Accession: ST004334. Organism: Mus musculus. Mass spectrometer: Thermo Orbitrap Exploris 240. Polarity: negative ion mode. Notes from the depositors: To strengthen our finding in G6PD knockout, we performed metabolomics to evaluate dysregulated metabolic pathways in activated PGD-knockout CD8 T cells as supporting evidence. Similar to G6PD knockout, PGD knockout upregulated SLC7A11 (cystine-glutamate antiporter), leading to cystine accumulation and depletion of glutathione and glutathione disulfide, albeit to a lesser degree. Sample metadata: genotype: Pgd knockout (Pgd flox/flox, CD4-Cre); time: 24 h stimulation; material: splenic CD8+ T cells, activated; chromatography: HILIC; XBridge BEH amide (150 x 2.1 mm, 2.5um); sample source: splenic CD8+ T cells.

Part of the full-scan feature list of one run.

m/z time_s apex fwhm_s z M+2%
134.866 265 9.5e5 15 - -
96.970 268 2.9e6 5 - -
132.868 268 8.9e5 15 - -
96.970 274 2.8e6 8 - -
92.928 274 9.3e5 18 - -
96.970 278 2.7e6 21 - -
123.902 278 1.2e6 9 - -
98.967 279 1.1e6 23 - -
92.928 280 9.1e5 41 - -
123.902 285 1.2e6 13 - -
125.900 285 9.1e5 19 - -
70.946 285 9.1e5 8 - -
72.943 290 9.3e5 7 - -
70.946 292 1.2e6 10 - -
87.009 292 1.2e6 6 - -
134.866 292 9.6e5 21 - -
72.943 295 9.9e5 9 - -
96.970 296 2.2e6 7 - -
134.866 296 9.7e5 22 - -
98.967 296 8.9e5 18 - -
132.868 300 9.1e5 41 - -
70.946 302 1.8e6 9 - -
123.902 302 1.0e6 13 - -
72.943 303 1.8e6 16 - -
87.009 305 1.4e6 19 - -
123.902 306 1.0e6 9 - -
70.946 311 2.5e6 10 - -
72.943 312 2.1e6 8 - -
87.009 312 1.4e6 8 - -
123.902 312 1.0e6 40 - -
132.868 315 8.5e5 6 - -
142.973 316 1.1e6 7 - -
70.946 318 2.9e6 5 - -
87.973 318 9.9e5 11 - -
87.009 320 1.3e6 19 - -
72.943 322 2.4e6 5 - -
96.970 327 2.0e6 12 - -
89.970 327 9.8e5 13 - -
72.943 328 2.8e6 9 - -
142.973 328 2.0e6 18 - -
140.976 328 1.9e6 24 - -
87.973 328 1.4e6 9 - -
70.946 330 4.0e6 17 - -
96.970 332 1.9e6 12 - -
72.943 334 3.0e6 6 - -
87.009 334 1.0e6 18 - -
70.946 335 4.0e6 5 - -
70.946 336 4.0e6 5 - -
87.973 337 1.7e6 10 - -
195.976 337 1.5e6 21 - -
142.973 339 2.2e6 15 - -
89.970 339 1.3e6 18 - -
70.946 341 4.3e6 8 - -
89.970 341 1.2e6 8 - -
134.866 341 8.8e5 15 - -
96.970 344 1.7e6 21 - -
142.973 345 2.4e6 6 - -
195.976 345 1.8e6 6 - -
70.946 346 4.4e6 8 - -
140.976 346 2.4e6 8 - -
144.970 346 8.2e5 28 - -
132.868 348 8.0e5 10 - -
123.902 349 8.2e5 43 - -
70.946 350 4.6e6 10 - -
72.943 351 3.3e6 11 - -
195.976 356 1.9e6 15 - -
142.973 358 2.5e6 13 - -
87.973 358 2.0e6 26 - -
70.946 359 4.6e6 7 - -
72.943 360 3.4e6 11 - -
125.947 361 7.9e5 13 - -
89.970 368 1.4e6 7 - -
96.970 368 1.1e6 44 - -
142.973 370 3.0e6 7 - -
89.970 371 1.5e6 4 - -
125.947 373 8.9e5 11 - -
70.946 374 5.0e6 16 - -
142.973 376 3.2e6 5 - -
140.976 376 3.1e6 5 - -
195.976 376 2.3e6 16 - -
87.973 376 2.2e6 15 - -
87.973 379 2.3e6 6 - -
89.970 379 1.6e6 10 - -
197.973 379 1.1e6 40 - -
89.970 381 1.6e6 7 - -
123.949 382 9.6e5 33 - -
70.946 384 5.5e6 11 - -
70.946 387 5.6e6 7 - -
72.943 388 3.9e6 26 - -
142.973 388 3.6e6 11 - -
195.976 388 2.6e6 12 - -
197.973 388 1.3e6 10 - -
72.943 391 3.9e6 5 - -
89.970 391 1.8e6 6 - -
72.943 393 4.3e6 7 - -
140.976 393 3.9e6 7 - -
142.973 396 3.9e6 7 - -
123.949 396 1.1e6 11 - -
195.976 397 2.8e6 8 - -
89.970 397 2.0e6 14 - -
197.973 400 1.5e6 12 - -
72.943 402 4.3e6 5 - -
70.946 403 6.7e6 11 - -
125.947 403 1.2e6 30 - -
87.973 405 3.0e6 7 - -
89.970 405 2.0e6 6 - -
125.946 407 1.6e6 7 - -
142.973 410 6.0e6 9 - -
140.976 410 5.9e6 7 - -
72.943 410 5.7e6 4 - -
195.976 410 4.2e6 13 - -
87.973 410 3.7e6 7 - -
193.979 410 3.2e6 49 - -
197.973 410 2.0e6 9 - -
74.940 410 1.0e6 13 - -
96.970 410 9.2e5 9 - -
70.946 411 8.3e6 8 - -
192.067 411 2.9e6 6 1 -
178.051 411 8.6e5 3 1 -
87.973 412 4.6e6 3 - -
123.950 412 1.9e6 7 - -
530.302 412 1.4e6 4 1 31
558.334 412 1.0e6 4 1 28
89.970 413 3.1e6 6 - -
96.970 413 1.1e6 11 - -
72.943 415 7.2e6 4 - -
87.973 415 5.0e6 4 - -
144.970 415 2.5e6 5 - -
74.940 415 1.2e6 6 - -
140.976 416 7.8e6 5 - -
108.920 416 1.2e6 10 - -
330.482 416 9.4e5 18 - -
328.485 416 9.4e5 24 - -
303.980 416 9.1e5 33 - -
142.973 417 7.9e6 12 - -
195.976 417 5.4e6 11 1 50
193.979 417 4.1e6 14 - -
329.483 417 1.2e6 25 - -
70.946 418 1.1e7 12 - -
72.943 418 7.6e6 5 - -
87.973 418 5.1e6 7 - -
125.947 418 2.3e6 15 - -
123.949 418 2.2e6 11 - -
106.923 418 1.3e6 9 - -
140.976 419 7.8e6 4 - -
89.970 419 3.5e6 4 - -
144.970 419 2.7e6 7 - -
108.920 419 1.3e6 10 - -
74.940 419 1.3e6 5 - -
248.980 419 1.2e6 39 - -
301.983 419 1.1e6 33 - -
89.024 420 1.2e6 21 - -
72.943 422 6.1e6 6 - -
87.973 422 4.1e6 6 - -
89.970 422 2.9e6 7 - -
72.943 424 7.0e6 9 - -
87.973 425 3.7e6 6 - -
106.923 425 9.4e5 8 - -
96.970 425 9.1e5 5 - -
89.024 427 1.3e6 9 - -
96.970 427 9.3e5 6 - -
213.017 432 1.8e6 15 1 33
243.028 432 1.4e6 17 1 33
170.833 432 1.1e6 14 - -
169.834 432 9.4e5 7 - -
172.831 432 8.8e5 12 - -
134.895 432 8.3e5 9 - -
134.866 432 8.1e5 9 - -
89.024 434 1.4e6 9 - -
123.902 434 1.1e6 45 - -
125.900 434 8.1e5 10 - -
141.017 435 8.6e5 10 - -
89.024 442 3.8e6 7 - -
141.017 442 9.5e5 16 1 -
89.024 444 5.2e6 7 - -
89.024 446 6.6e6 8 - -
170.833 446 9.3e5 9 1 80
89.024 450 1.2e7 6 1 -
89.024 453 1.9e7 6 1 -
157.037 453 2.2e6 6 - -
157.037 459 3.0e6 7 1 1
89.024 462 3.2e7 4 - -
89.024 465 4.2e7 6 - -
89.024 468 4.6e7 6 - -
187.042 471 9.1e6 13 1 -
186.046 471 2.2e6 13 - -
89.024 472 5.5e7 6 - -
89.024 475 6.1e7 6 1 -
89.024 478 7.5e7 6 1 -
187.042 478 1.2e7 4 1 -
186.046 478 2.9e6 4 1 29
186.046 481 3.4e6 4 1 3
89.024 485 1.0e8 8 1 -
187.042 485 1.8e7 9 1 -
186.046 485 4.3e6 5 1 28
219.068 485 1.8e6 12 1 -
221.012 485 1.2e6 14 1 4
123.902 486 8.6e5 15 - -
89.024 490 1.1e8 9 1 -
187.042 490 2.2e7 9 1 4
333.092 490 1.7e6 14 1 4
186.046 491 5.0e6 8 1 30
289.102 491 3.7e6 17 1 4
351.100 492 1.1e6 39 1 6
307.112 493 1.7e7 14 1 4
91.031 493 1.5e6 28 - -
189.041 493 1.3e6 7 1 3
123.902 493 9.4e5 13 - -
89.024 494 1.0e8 4 - -
218.103 494 1.1e7 5 - -
164.072 494 3.3e6 5 - -
218.103 497 1.4e7 8 1 1
437.213 497 1.4e6 8 1 2
89.024 498 4.7e7 11 - -
203.083 500 3.3e6 9 1 -
123.902 503 8.6e5 9 - -
164.072 504 6.5e6 12 - -
151.026 504 2.4e6 8 1 -
147.045 504 1.0e6 18 1 -
141.017 506 9.6e5 9 - -
130.087 514 1.8e6 4 - -
141.017 514 1.2e6 8 - -
170.833 515 1.7e6 5 - -
172.831 515 1.3e6 5 - -
168.836 515 1.1e6 5 - -
123.902 516 8.9e5 11 - -
141.017 519 1.2e6 11 - -
146.046 520 2.6e6 6 1 -
102.020 524 1.0e6 8 1 -
134.865 525 8.0e5 12 - -
89.024 529 7.3e6 24 - -
130.087 530 1.3e7 12 1 -
132.868 531 8.4e5 15 - -
128.035 533 8.6e7 7 1 1
257.078 533 3.2e6 9 1 1
129.039 534 4.7e6 12 1 1
279.060 534 3.6e6 13 1 2
430.084 535 8.8e5 13 1 -
128.035 536 8.0e7 6 1 1
89.024 540 5.9e6 4 - -
130.087 542 1.0e7 6 1 -
128.035 543 4.0e7 14 - -
89.024 543 5.6e6 5 - -
89.024 546 5.5e6 4 - -
141.017 546 1.2e6 8 - -
146.046 547 7.9e5 13 - -
89.024 551 5.4e6 6 - -
132.030 553 8.1e5 16 1 -
130.087 556 1.4e7 21 - -
89.024 559 5.0e6 10 - -
130.087 560 1.4e7 13 1 -
141.017 560 1.2e6 14 - -
128.036 561 1.3e7 7 - -
148.044 561 8.1e5 11 1 -
89.024 562 4.4e6 3 - -
89.024 566 4.1e6 6 - -
128.036 567 1.1e7 10 - -
89.024 572 3.8e6 9 - -
141.017 572 1.6e6 17 - -
148.044 575 1.4e6 19 1 4
89.024 578 3.7e6 5 - -
128.035 579 1.4e7 9 - -
130.087 583 2.7e6 6 - -
128.035 590 4.9e7 9 - -
141.017 590 1.7e6 19 - -
128.035 595 5.8e7 4 1 -
179.056 595 1.9e6 9 - -
180.067 598 1.7e6 4 - -
128.035 600 7.5e7 4 1 -
128.035 602 8.5e7 5 1 1
279.060 602 3.0e6 24 1 -
257.078 602 2.1e6 16 1 1
308.099 603 2.0e7 24 1 -
129.039 603 4.5e6 9 1 1
89.024 607 5.0e6 37 - -
89.024 610 5.0e6 7 - -
132.030 610 9.9e5 7 - -
141.017 612 2.1e6 23 - -
71.014 612 7.8e5 18 1 -
179.056 613 3.4e6 23 1 1
180.067 613 2.9e6 26 1 -
124.008 613 1.0e6 5 - -
367.104 615 2.1e6 22 1 3
132.030 615 2.0e6 5 - -
215.033 615 1.6e6 15 1 32
89.024 616 4.2e6 12 - -
132.030 626 8.7e6 8 1 1
124.008 626 5.4e6 15 - -
116.072 627 1.4e6 4 - -
287.052 628 1.1e6 9 1 4
124.007 631 1.6e7 6 1 4
173.057 631 2.7e6 6 1 1
135.030 632 7.5e6 7 1 1
116.072 632 4.6e6 12 - -
351.068 632 2.9e6 6 1 8
89.024 632 2.6e6 10 - -
249.022 632 2.1e6 7 1 9
180.067 633 1.8e6 8 - -
124.008 634 1.6e7 5 1 4
180.067 634 1.8e6 12 - -
271.004 634 8.8e5 17 1 8
89.024 635 2.5e6 12 - -
116.072 637 4.5e6 9 1 -
141.017 638 8.6e5 16 - -
116.072 642 3.1e6 10 - -
71.014 657 1.1e6 4 - -
143.035 657 9.9e5 5 - -
89.024 660 4.2e6 6 - -
217.048 660 1.0e6 6 - -
71.014 663 3.1e6 3 - -
119.035 663 2.3e6 7 - -
369.119 663 1.6e6 11 1 28
119.035 664 3.4e6 7 - -
89.024 665 1.2e7 7 - -
101.024 665 6.1e6 4 - -
180.060 665 2.3e6 7 - -
141.017 665 1.9e6 22 - -
87.009 665 7.8e5 8 - -
71.014 666 6.0e6 8 - -
181.071 667 8.4e6 11 - -
101.024 670 9.6e6 7 - -
119.035 670 6.9e6 5 - -
219.037 670 2.2e6 7 1 -
217.048 670 2.1e6 7 - -
216.036 670 1.7e6 7 - -
149.046 670 1.3e6 9 - -
89.024 672 2.1e7 7 1 -
113.025 672 6.7e6 9 - -
143.035 672 6.6e6 13 - -
87.009 672 1.4e6 7 - -
149.046 674 1.9e6 5 - -
131.035 676 2.7e6 12 - -
181.071 677 1.1e7 12 1 3
363.131 677 9.2e5 23 1 4
101.024 678 1.8e7 7 1 7
71.014 678 1.4e7 12 1 12
359.118 678 1.3e7 21 1 -
101.024 680 1.9e7 4 1 6
149.046 680 2.2e6 11 1 10
179.056 681 9.5e7 24 1 28
89.024 681 3.0e7 7 1 11
239.077 681 1.4e7 23 1 28
71.014 681 1.4e7 6 1 12
161.046 681 1.1e7 24 1 26
119.035 681 1.1e7 20 1 6
113.025 681 1.1e7 13 1 25
143.035 681 7.7e6 18 1 26
361.125 681 7.5e6 21 1 -
131.035 681 3.1e6 15 1 18
87.009 681 2.2e6 19 1 6
141.017 681 1.9e6 24 - -
145.014 681 1.1e6 7 1 -
225.062 682 8.2e5 20 1 24
215.033 684 4.4e7 6 1 33
219.037 684 3.8e6 6 1 -
89.024 685 2.8e7 4 - -
101.024 687 1.7e7 10 - -
114.056 687 3.4e6 11 - -
89.024 688 2.7e7 7 - -
71.014 688 1.2e7 7 - -
294.120 689 3.1e6 17 1 25
113.025 691 7.4e6 6 - -
369.111 691 2.3e6 15 1 13
71.014 692 7.0e6 6 - -
367.104 692 4.4e6 15 1 -
366.108 694 9.9e5 15 - -
115.004 695 9.6e5 4 1 -
89.024 696 8.2e6 6 - -
115.004 698 1.6e6 6 1 -
141.017 721 1.1e6 10 - -
141.017 731 1.3e6 28 - -
89.024 734 1.8e6 15 - -
94.981 734 9.0e5 26 - -
195.051 736 2.1e7 16 1 10
196.054 736 1.3e6 13 - -
94.981 739 9.2e5 13 - -
118.023 744 9.2e5 6 - -
117.019 747 2.5e7 7 1 1
73.030 747 2.6e6 4 1 -
118.051 747 1.3e6 6 - -
130.051 747 1.2e6 6 - -
117.019 751 2.3e7 8 1 1
130.051 753 2.3e6 6 - -
73.030 753 1.9e6 6 - -
147.030 754 8.1e5 7 1 -
118.051 756 3.4e6 8 1 -
174.041 756 1.6e6 12 1 1
89.024 756 1.5e6 11 - -
130.051 758 3.2e6 16 1 -
88.040 760 1.4e6 15 1 -
94.981 760 7.9e5 25 - -
103.004 767 8.2e5 10 1 -
89.025 769 1.5e6 8 - -
89.024 775 1.6e6 5 - -
141.017 778 1.2e6 42 - -
133.014 780 1.8e7 12 1 1
115.004 780 1.4e6 18 1 -
74.025 780 1.1e6 8 1 -
352.995 782 2.9e6 6 1 55
356.991 782 1.1e6 6 1 -
